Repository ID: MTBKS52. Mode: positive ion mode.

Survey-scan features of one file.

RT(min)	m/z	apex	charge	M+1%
13.36	158.961	2.4e1	-	-
13.38	145.959	2.3e1	-	-
13.39	101.013	1.0e1	-	-
13.40	241.890	2.1e1	-	-
13.40	101.072	1.5e1	-	-
13.40	313.899	1.0e1	-	-
13.40	186.976	3.9e1	-	-
13.40	110.017	1.9e1	-	-
13.40	100.014	1.4e1	-	-
13.41	141.960	3.1e1	-	-
13.41	149.026	1.2e1	-	-
13.41	128.953	1.1e1	-	-
13.42	156.992	1.5e1	-	-
13.42	137.967	1.4e1	-	-
13.43	142.985	1.7e1	-	-
13.44	140.996	4.3e1	-	-
13.45	111.519	4.7e1	-	-
13.45	337.274	2.8e1	-	-
13.45	182.963	2.9e1	1	17
13.46	113.015	3.4e1	-	-
13.46	473.268	1.7e1	-	-
13.46	101.509	1.1e1	-	-
13.47	158.964	2.5e1	-	-
13.47	101.069	1.7e1	-	-
13.47	154.967	1.3e1	-	-
13.47	125.966	1.2e1	-	-
13.47	128.952	9.1e0	-	-
13.47	178.993	8.8e0	-	-
13.48	270.097	1.6e1	-	-
13.49	223.987	2.0e1	-	-
13.50	186.981	3.6e1	-	-
13.50	138.979	1.5e1	-	-
13.51	312.266	3.5e1	-	-
13.51	245.881	1.4e1	-	-
13.52	290.610	1.1e1	-	-
13.53	141.985	3.6e1	-	-
13.54	483.267	2.5e1	-	-
13.54	158.958	1.9e1	-	-
13.55	284.913	1.6e1	-	-
13.55	543.177	1.0e1	-	-
13.56	144.980	1.5e1	-	-
13.56	309.205	9.1e0	-	-
13.56	539.184	3.6e1	-	-
13.57	541.192	2.2e1	-	-
13.58	125.971	9.7e0	-	-
13.59	302.974	2.3e1	-	-
13.59	110.017	2.3e1	-	-
13.59	639.143	1.2e1	-	-
13.61	337.268	2.2e1	-	-
13.61	270.098	2.1e1	-	-
13.61	256.921	1.8e1	-	-
13.61	284.910	1.6e1	-	-
13.62	223.992	1.9e1	-	-
13.62	506.259	1.6e1	-	-
13.62	128.953	1.1e1	-	-
13.63	284.910	1.6e1	-	-
13.63	256.908	1.2e1	-	-
13.63	100.959	1.2e1	-	-
13.64	539.195	4.1e1	-	-
13.64	337.273	2.2e1	-	-
13.64	466.247	1.4e1	-	-
13.64	271.093	8.1e0	-	-
13.65	282.913	8.1e0	-	-
13.66	302.983	1.5e1	-	-
13.67	447.249	4.5e1	-	-
13.67	541.192	2.3e1	-	-
13.67	137.967	1.2e1	-	-
13.68	483.274	2.0e1	-	-
13.68	448.247	1.3e1	-	-
13.68	117.963	1.3e1	-	-
13.69	537.191	1.1e1	-	-
13.69	290.607	1.0e1	-	-
13.70	312.262	3.4e1	-	-
13.70	186.977	3.2e1	-	-
13.70	509.287	1.1e1	-	-
13.71	102.130	9.1e0	-	-
13.72	340.356	2.2e1	-	-
13.72	101.072	1.8e1	-	-
13.73	158.964	2.7e1	-	-
13.73	506.250	1.9e1	-	-
13.73	290.614	1.4e1	-	-
13.73	336.327	1.2e1	-	-
13.74	113.966	2.1e1	-	-
13.75	223.988	2.2e1	-	-
13.75	284.916	1.7e1	-	-
13.75	541.180	1.5e1	-	-
13.75	154.966	1.4e1	-	-
13.75	540.186	1.3e1	-	-
13.76	142.987	1.5e1	-	-
13.76	466.269	1.3e1	-	-
13.77	243.885	3.9e1	-	-
13.77	302.977	2.0e1	-	-
13.77	110.020	1.5e1	-	-
13.78	112.517	3.7e1	-	-
13.78	142.991	1.7e1	-	-
13.78	466.257	1.4e1	-	-
13.78	156.991	1.2e1	-	-
13.78	312.258	3.6e1	-	-
13.78	114.014	1.1e1	-	-
13.78	271.098	9.0e0	-	-
